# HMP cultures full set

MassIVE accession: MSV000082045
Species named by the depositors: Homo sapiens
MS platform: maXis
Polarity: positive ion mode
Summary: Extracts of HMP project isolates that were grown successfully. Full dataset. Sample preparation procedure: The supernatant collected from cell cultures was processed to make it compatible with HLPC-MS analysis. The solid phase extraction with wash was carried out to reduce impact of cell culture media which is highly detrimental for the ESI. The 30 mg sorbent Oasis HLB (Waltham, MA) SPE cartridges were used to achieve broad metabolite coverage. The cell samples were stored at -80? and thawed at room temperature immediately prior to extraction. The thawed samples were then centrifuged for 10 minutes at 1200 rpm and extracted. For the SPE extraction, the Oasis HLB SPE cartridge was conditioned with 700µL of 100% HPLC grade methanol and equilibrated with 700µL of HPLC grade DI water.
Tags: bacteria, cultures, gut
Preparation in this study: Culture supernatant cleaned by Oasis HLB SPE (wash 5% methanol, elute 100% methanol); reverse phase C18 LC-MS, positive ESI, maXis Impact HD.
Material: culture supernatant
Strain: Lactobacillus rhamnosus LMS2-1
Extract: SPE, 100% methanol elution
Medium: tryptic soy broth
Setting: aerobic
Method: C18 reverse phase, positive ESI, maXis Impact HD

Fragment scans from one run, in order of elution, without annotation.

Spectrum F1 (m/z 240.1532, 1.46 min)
86.096 999
156.078 862
110.071 587
235.122 282
199.177 95
111.075 94
183.149 78
82.052 72
98.067 56
207.108 48

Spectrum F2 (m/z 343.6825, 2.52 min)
229.141 999
214.117 374
142.089 327
169.098 230
156.086 157
112.080 156
186.124 140
127.079 127
311.164 110
120.073 109

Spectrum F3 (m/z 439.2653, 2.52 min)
326.187 999
229.141 548
211.131 546
183.138 337
439.266 245
327.191 154
86.092 112
212.134 64
230.144 63
126.047 57

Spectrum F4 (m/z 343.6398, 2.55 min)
116.050 999
229.112 897
86.080 713
214.092 316
217.107 314
110.052 294
234.079 275
225.059 261
156.049 233
251.105 197

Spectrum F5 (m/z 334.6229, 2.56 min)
110.051 999
237.093 942
86.079 919
204.087 885
212.064 672
116.051 540
136.038 530
167.052 402
166.032 393
229.113 369

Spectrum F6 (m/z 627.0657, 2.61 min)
383.055 999
627.066 772
229.051 514
155.011 252
384.058 202
286.046 174
217.035 170
127.029 157
245.017 89
120.026 79

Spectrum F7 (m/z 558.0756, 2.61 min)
360.029 999
263.019 283
361.031 195
171.072 41
264.023 34
199.054 32

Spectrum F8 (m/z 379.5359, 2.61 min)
217.035 999
118.033 969
245.017 921
344.025 762
143.053 674
268.044 667
226.999 651
102.009 527
120.026 474
171.035 465

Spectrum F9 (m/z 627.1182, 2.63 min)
383.088 999
627.118 731
229.070 459
155.024 237
384.090 184
286.070 160
217.053 153
127.040 140
245.038 82
530.102 71

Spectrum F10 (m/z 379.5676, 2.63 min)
118.042 999
245.038 767
217.054 743
344.054 677
227.018 617
143.065 568
268.066 538
171.050 482
102.017 442
120.036 314

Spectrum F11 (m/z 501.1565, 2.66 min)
230.067 999
136.048 166
213.045 144
231.071 115
155.050 114
337.157 110
365.145 100
120.057 80
217.090 80
233.081 74

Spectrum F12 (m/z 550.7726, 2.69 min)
230.106 999
136.071 356
155.076 250
235.136 189
365.206 186
217.125 176
337.212 137
183.143 110
245.120 109
213.079 106
